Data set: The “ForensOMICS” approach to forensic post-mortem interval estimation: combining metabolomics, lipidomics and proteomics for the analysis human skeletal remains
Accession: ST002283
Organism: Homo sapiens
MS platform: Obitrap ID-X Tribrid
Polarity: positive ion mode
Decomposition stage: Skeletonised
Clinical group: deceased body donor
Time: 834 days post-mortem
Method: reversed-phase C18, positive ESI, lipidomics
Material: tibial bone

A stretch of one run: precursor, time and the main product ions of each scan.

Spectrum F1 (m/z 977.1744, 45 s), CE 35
mz	Relative intensity
105.099	0.60
107.064	0.49
115.988	0.63
118.068	0.60
127.086	0.57
133.884	0.62
168.072	0.75
184.980	0.70
185.965	0.85
367.746	1.00
461.813	0.96
482.287	0.87
513.039	0.96
548.260	0.97

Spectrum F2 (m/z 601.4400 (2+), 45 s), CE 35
mz	Relative intensity
133.086	0.28
134.089	0.10
150.683	0.08
155.016	0.08
159.723	0.08
168.594	0.08
172.853	0.07
173.459	1.00
177.112	0.23
199.475	0.08
202.645	0.08
209.201	0.08
232.056	0.10
243.896	0.11
261.295	0.08
276.495	0.09
282.469	0.09
304.903	0.08
417.261	0.14
423.259	0.10
517.310	0.11
585.445	0.16
866.390	0.12
1081.804	0.11

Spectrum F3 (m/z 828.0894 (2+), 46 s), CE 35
mz	Relative intensity
146.625	0.10
149.793	0.12
156.890	0.10
157.632	0.10
167.476	0.10
173.455	0.34
173.464	1.00
198.913	0.12
235.286	0.13
432.069	0.13
513.381	0.16
727.100	0.15
828.091	0.20
840.735	0.15
1150.141	0.14
1344.908	0.15
1462.857	0.15
1610.112	0.17

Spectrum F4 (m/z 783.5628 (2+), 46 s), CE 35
mz	Relative intensity
133.086	0.07
140.547	0.07
143.502	0.06
163.619	0.06
173.460	1.00
174.380	0.08
175.396	0.06
215.505	0.07
405.757	0.07
412.735	0.08
510.088	0.07
629.535	0.08
640.725	0.10
681.430	0.08
741.010	0.09
765.708	0.09
1211.630	0.09
1515.032	0.09

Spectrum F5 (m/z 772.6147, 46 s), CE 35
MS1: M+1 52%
mz	Relative intensity
89.060	0.97
102.137	0.58
115.852	0.61
133.086	1.00
136.938	0.63
241.217	0.89
252.874	0.87
255.233	0.85
274.846	0.81
548.841	0.95
700.428	0.96

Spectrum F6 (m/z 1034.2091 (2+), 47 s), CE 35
mz	Relative intensity
173.456	0.98
173.466	1.00
179.705	0.15
203.483	0.23
218.735	0.15
274.137	0.16
287.088	0.19
439.426	0.19
446.098	0.16
506.686	0.19
527.551	0.17
742.718	0.21
829.375	0.21
871.788	0.20
1203.082	0.17
1260.571	0.18
1295.644	0.20
1576.437	0.21
1706.494	0.23
1995.098	0.20

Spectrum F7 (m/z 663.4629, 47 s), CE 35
mz	Relative intensity
90.088	0.05
122.926	0.05
123.934	0.05
327.078	0.14
383.142	0.13
439.203	0.24
495.267	0.30
551.327	0.18
582.527	0.05
600.954	0.06
603.152	0.05
607.391	0.24
663.464	1.00

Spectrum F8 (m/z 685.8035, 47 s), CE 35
mz	Relative intensity
89.060	1.00
95.967	0.34
114.032	0.36
120.050	0.38
133.086	0.56
192.844	0.36
260.311	0.37
260.760	0.40
454.267	0.38
493.397	0.37
506.595	0.37
665.550	0.42

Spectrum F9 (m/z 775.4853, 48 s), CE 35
mz	Relative intensity
89.060	0.65
95.089	0.27
125.063	0.39
133.086	1.00
154.053	0.41
176.043	0.46
236.863	0.61
331.972	0.72
353.878	0.54
492.353	0.54
527.811	0.61
545.158	0.54
657.755	0.57

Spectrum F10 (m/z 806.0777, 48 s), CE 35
mz	Relative intensity
89.060	0.93
95.100	0.28
108.892	0.31
109.027	0.28
121.145	0.28
133.086	1.00
159.167	0.39
179.945	0.39
222.050	0.42
303.100	0.46
561.744	0.49
601.578	0.50
659.943	0.51
770.817	0.44

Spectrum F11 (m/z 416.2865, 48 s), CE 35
mz	Relative intensity
73.028	0.70
89.060	0.67
120.063	0.46
133.086	0.50
311.932	0.53
371.227	1.00

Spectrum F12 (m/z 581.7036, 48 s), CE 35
mz	Relative intensity
89.060	0.73
93.921	0.66
133.086	1.00
141.036	0.64
201.865	0.82
368.102	0.63

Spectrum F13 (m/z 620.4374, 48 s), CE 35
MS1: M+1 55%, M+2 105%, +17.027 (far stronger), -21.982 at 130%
mz	Relative intensity
89.060	0.24
121.064	0.16
133.086	0.38
146.910	0.13
163.842	0.13
194.796	0.13
233.191	0.18
277.217	0.23
508.811	0.11
531.210	0.12
603.410	0.27
620.442	1.00

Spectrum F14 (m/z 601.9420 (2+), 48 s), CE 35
mz	Relative intensity
126.728	0.09
133.086	0.47
136.785	0.09
141.611	0.11
148.532	0.09
173.449	0.18
173.455	0.38
173.464	1.00
177.112	0.27
180.722	0.10
196.087	0.11
199.125	0.12
214.422	0.12
265.907	0.12
278.611	0.11
285.387	0.11
336.402	0.11
340.450	0.12
398.466	0.13
416.258	0.12
417.260	0.23
485.647	0.11
489.329	0.12
645.137	0.14
657.149	0.14
698.297	0.12
809.866	0.13
943.093	0.14

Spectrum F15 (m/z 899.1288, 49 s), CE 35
mz	Relative intensity
93.908	0.56
102.051	0.53
115.921	0.62
140.153	0.79
222.868	0.82
224.782	0.83
272.150	0.87
288.132	0.90
413.862	0.99
447.738	0.91
646.613	1.00
649.208	0.98

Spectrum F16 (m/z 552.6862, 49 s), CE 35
mz	Relative intensity
87.044	0.41
89.060	0.55
100.102	0.33
121.944	0.31
133.086	1.00
164.968	0.30
293.836	0.40
440.845	0.33
530.007	0.39

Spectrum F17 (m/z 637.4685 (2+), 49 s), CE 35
mz	Relative intensity
114.390	0.08
119.457	0.09
119.462	0.08
133.086	0.30
138.780	0.10
143.658	0.09
147.342	0.20
147.352	0.22
147.362	0.48
147.371	0.20
147.382	0.14
154.360	0.11
173.461	1.00
186.876	0.11
203.302	0.10
209.726	0.12
284.586	0.12
332.567	0.15
347.576	0.13
490.831	0.14
974.195	0.19

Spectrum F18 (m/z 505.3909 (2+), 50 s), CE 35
mz	Relative intensity
104.687	0.06
132.598	0.09
133.086	0.25
133.422	0.07
139.027	0.08
143.576	0.09
151.222	0.09
151.427	0.09
169.740	0.11
173.460	1.00
240.840	0.10
263.988	0.11
273.688	0.10
303.790	0.11
310.431	0.11
447.112	0.11
494.985	0.12
497.697	0.11
529.834	0.12
575.988	0.11
648.019	0.13

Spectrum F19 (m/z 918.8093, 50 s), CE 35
mz	Relative intensity
133.898	0.56
301.074	0.83
342.098	0.79
411.163	0.83
475.044	0.93
668.604	1.00
736.117	0.99

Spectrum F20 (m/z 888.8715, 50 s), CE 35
mz	Relative intensity
95.933	0.38
98.027	0.38
131.866	0.58
133.086	1.00
157.963	0.67
176.801	0.71
196.167	0.65
202.819	0.69
256.271	0.73
275.172	0.79
275.727	0.69
275.744	0.81
280.950	0.79
302.881	0.73
396.070	0.77

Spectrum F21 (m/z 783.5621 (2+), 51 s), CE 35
mz	Relative intensity
132.053	0.07
133.086	0.10
162.969	0.08
170.015	0.09
173.459	1.00
173.468	0.16
201.842	0.08
212.679	0.10
217.761	0.09
225.182	0.09
234.394	0.12
247.943	0.09
296.430	0.09
311.308	0.09
428.267	0.11
495.438	0.11
498.791	0.10
551.862	0.10
1015.512	0.10
1115.268	0.11
1395.161	0.10
1426.157	0.11
1522.056	0.12

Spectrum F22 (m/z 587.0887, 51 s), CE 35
mz	Relative intensity
89.060	1.00
119.945	0.29
133.086	0.68
157.896	0.27
175.124	0.31
201.007	0.28
233.085	0.28
380.333	0.30
510.479	0.34

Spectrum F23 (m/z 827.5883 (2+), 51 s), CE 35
mz	Relative intensity
146.817	0.10
148.014	0.11
148.574	0.10
163.912	0.15
169.868	0.12
170.810	0.11
173.020	0.10
173.457	1.00
173.466	0.57
193.402	0.12
201.121	0.10
263.052	0.13
482.336	0.15
579.732	0.14
670.832	0.13

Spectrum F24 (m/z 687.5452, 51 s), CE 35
mz	Relative intensity
85.116	0.49
85.118	0.39
87.044	0.44
89.060	0.77
133.086	1.00
144.931	0.62
171.211	0.47
177.112	0.74
320.134	0.46
362.148	0.54
456.870	0.52

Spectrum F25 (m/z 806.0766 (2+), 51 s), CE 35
mz	Relative intensity
144.892	0.06
146.475	0.05
151.731	0.04
157.910	0.06
166.258	0.05
169.808	0.06
173.460	1.00
174.850	0.06
177.112	0.07
309.034	0.07
334.544	0.07
360.973	0.07
398.989	0.06
416.838	0.06
437.569	0.06
580.442	0.07
892.086	0.07
1566.090	0.08

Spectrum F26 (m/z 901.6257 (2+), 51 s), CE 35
mz	Relative intensity
173.462	1.00
199.012	0.05
260.339	0.05
323.503	0.05
369.251	0.07
603.532	0.10
712.849	0.07
925.177	0.06
936.505	0.06
943.606	0.06
1475.886	0.08

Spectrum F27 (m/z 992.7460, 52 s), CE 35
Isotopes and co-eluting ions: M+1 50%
mz	Relative intensity
114.121	0.59
127.869	0.66
130.878	0.68
226.009	0.83
282.009	0.85
919.511	1.00

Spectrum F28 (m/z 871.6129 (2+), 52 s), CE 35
mz	Relative intensity
147.341	0.21
147.350	0.29
147.360	0.72
147.370	0.24
147.379	0.27
147.389	0.14
147.397	0.17
173.455	0.39
173.464	1.00
180.136	0.18
180.144	0.18
184.001	0.17
200.536	0.21
214.176	0.18
258.357	0.24
298.909	0.20
303.688	0.19
328.738	0.18
389.700	0.20
441.871	0.20
499.392	0.25
822.709	0.25

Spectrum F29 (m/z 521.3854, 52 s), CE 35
mz	Relative intensity
77.056	0.54
89.060	1.00
105.070	0.67
133.086	0.43
134.896	0.39
134.909	0.46
141.840	0.40
173.971	0.42
194.045	0.52
204.965	0.54

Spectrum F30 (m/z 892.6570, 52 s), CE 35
mz	Relative intensity
150.110	0.60
163.156	0.68
404.186	0.86
500.651	1.00
771.532	0.90

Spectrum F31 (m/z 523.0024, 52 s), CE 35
mz	Relative intensity
73.933	0.52
79.993	0.60
89.060	1.00
133.086	0.95
143.126	0.57
203.239	0.64

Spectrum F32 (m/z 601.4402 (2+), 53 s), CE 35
mz	Relative intensity
110.006	0.05
110.635	0.05
114.569	0.07
114.679	0.07
129.823	0.07
133.086	0.34
134.089	0.07
144.934	0.07
164.971	0.08
167.752	0.08
173.461	1.00
177.112	0.16
193.443	0.08
216.814	0.08
221.138	0.12
254.885	0.09
289.708	0.10
368.105	0.09
368.415	0.09
416.258	0.09
451.781	0.11
497.149	0.09
677.390	0.09
806.849	0.12
952.921	0.08
1134.985	0.09

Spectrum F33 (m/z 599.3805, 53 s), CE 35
mz	Relative intensity
89.060	1.00
97.079	0.32
133.086	0.57
146.171	0.32
202.066	0.33
206.245	0.33
353.167	0.32
464.305	0.34
464.385	0.32
535.957	0.33

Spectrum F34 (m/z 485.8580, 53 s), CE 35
mz	Relative intensity
89.060	1.00
133.086	0.77
187.981	0.57
365.958	0.55

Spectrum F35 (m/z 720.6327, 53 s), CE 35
mz	Relative intensity
86.018	0.06
89.060	0.07
100.038	0.07
120.246	0.07
136.388	0.08
173.461	1.00
236.451	0.07
332.566	0.07

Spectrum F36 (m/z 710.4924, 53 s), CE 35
mz	Relative intensity
81.054	0.32
85.012	0.38
85.051	0.32
89.060	1.00
105.078	0.32
133.087	0.53
201.217	0.40
292.045	0.32
358.202	0.33
401.673	0.32
435.869	0.40
449.344	0.32
665.465	0.57

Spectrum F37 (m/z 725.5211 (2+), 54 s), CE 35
mz	Relative intensity
125.455	0.10
133.086	0.43
173.453	0.22
173.463	1.00
177.112	0.33
182.336	0.14
191.368	0.15
198.208	0.15
217.939	0.14
224.891	0.18
233.993	0.16
303.200	0.14
385.661	0.18
538.442	0.16
589.416	0.19
620.687	0.15
629.392	0.17
733.437	0.15
769.805	0.20
1054.396	0.21

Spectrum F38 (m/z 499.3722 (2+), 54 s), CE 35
mz	Relative intensity
99.484	0.06
101.895	0.09
103.793	0.08
114.145	0.08
115.104	0.10
118.858	0.09
133.086	0.18
135.575	0.11
142.440	0.10
150.110	0.12
163.116	0.13
164.921	0.13
165.396	0.13
172.682	0.14
173.456	1.00
173.466	0.79
194.323	0.13
198.401	0.13
201.072	0.15
253.599	0.15
264.743	0.14
279.628	0.15
291.595	0.14
294.878	0.29
357.289	0.15
362.866	0.31

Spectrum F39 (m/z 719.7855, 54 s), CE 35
mz	Relative intensity
89.060	1.00
89.869	0.57
96.937	0.55
130.042	0.68
133.087	0.70
150.833	0.56
266.253	0.69
318.874	0.78
430.673	0.63
531.809	0.65
547.387	0.66
697.327	0.62

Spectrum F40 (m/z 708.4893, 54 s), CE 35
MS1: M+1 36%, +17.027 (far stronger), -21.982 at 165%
mz	Relative intensity
89.060	0.47
118.068	0.17
133.087	0.19
187.013	0.23
225.930	0.18
227.201	0.22
264.298	0.17
304.267	0.19
327.080	0.37
334.154	0.18
383.145	0.39
439.207	0.36
495.271	1.00
551.333	0.49
607.396	0.54
646.766	0.19
663.460	0.78
708.499	0.85

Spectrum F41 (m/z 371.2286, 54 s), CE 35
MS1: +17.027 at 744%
mz	Relative intensity
71.085	0.59
89.060	0.70
101.044	0.50
101.060	1.00
129.055	0.81
147.065	0.77
238.869	0.52
300.854	0.56

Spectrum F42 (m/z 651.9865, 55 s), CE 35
mz	Relative intensity
89.060	1.00
133.086	0.79
177.112	0.42
354.956	0.26
369.272	0.26

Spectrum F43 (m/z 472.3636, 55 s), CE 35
mz	Relative intensity
82.001	0.55
89.059	1.00
145.077	0.63
165.046	0.63
172.852	0.63
364.859	0.61
422.757	0.62
472.367	0.65

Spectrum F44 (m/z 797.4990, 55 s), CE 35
mz	Relative intensity
86.111	0.32
89.060	0.49
89.092	0.38
91.946	0.41
93.988	0.32
103.900	0.43
110.037	0.42
199.074	0.59
211.185	0.66
277.937	0.73
634.039	0.76
654.903	0.79
737.479	1.00

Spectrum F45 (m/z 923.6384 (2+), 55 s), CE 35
mz	Relative intensity
162.535	0.10
169.931	0.09
170.673	0.09
173.460	1.00
183.435	0.11
323.637	0.11
598.833	0.14
767.498	0.13
974.580	0.14
1285.735	0.12
1630.232	0.14

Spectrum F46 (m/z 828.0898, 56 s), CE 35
mz	Relative intensity
89.060	0.54
93.078	0.48
105.124	0.53
113.962	0.67
142.868	0.73
238.154	0.93
286.275	1.00
309.132	0.84
339.281	0.92
354.761	0.89
533.011	0.98

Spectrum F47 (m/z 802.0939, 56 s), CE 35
mz	Relative intensity
89.894	0.39
95.084	0.35
104.909	0.44
116.068	0.55
143.855	0.57
147.928	0.67
161.177	0.79
164.973	0.80
210.154	0.68
329.951	0.86
513.013	0.92
789.248	0.91
793.144	1.00

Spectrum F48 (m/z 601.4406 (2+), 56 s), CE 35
mz	Relative intensity
112.397	0.08
121.361	0.09
122.945	0.08
123.217	0.08
133.086	0.36
136.213	0.10
136.577	0.10
139.872	0.09
172.137	0.11
173.456	1.00
173.466	0.86
177.112	0.23
180.741	0.14
182.946	0.12
196.067	0.12
216.622	0.12
232.917	0.12
233.022	0.12
354.341	0.16
392.253	0.14
417.260	0.19

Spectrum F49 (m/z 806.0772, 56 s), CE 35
mz	Relative intensity
89.060	0.87
96.077	0.33
97.061	0.41
109.082	0.43
113.064	0.42
126.145	0.52
133.086	1.00
243.905	0.58
298.811	0.72
400.767	0.65
725.409	0.71
761.989	0.74

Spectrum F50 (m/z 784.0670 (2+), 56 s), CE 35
mz	Relative intensity
132.587	0.10
133.086	0.12
135.632	0.09
142.681	0.09
152.518	0.11
164.510	0.14
173.457	1.00
173.466	0.63
190.780	0.12
193.017	0.12
217.074	0.14
241.010	0.13
259.865	0.15
304.464	0.12
321.053	0.13
392.132	0.17
518.745	0.15
663.937	0.15
1226.170	0.17

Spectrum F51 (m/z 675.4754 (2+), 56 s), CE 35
mz	Relative intensity
123.944	0.10
133.086	0.17
140.469	0.10
142.560	0.09
147.329	0.09
147.337	0.21
147.347	0.20
147.357	0.46
147.367	0.21
147.378	0.19
147.386	0.11
152.154	0.10
164.566	0.12
173.463	1.00
186.862	0.12
187.377	0.13
191.044	0.14
193.764	0.12
209.899	0.14
265.312	0.15
296.216	0.15
297.353	0.14
321.163	0.15
335.677	0.13
349.511	0.13
376.342	0.13
1078.173	0.18
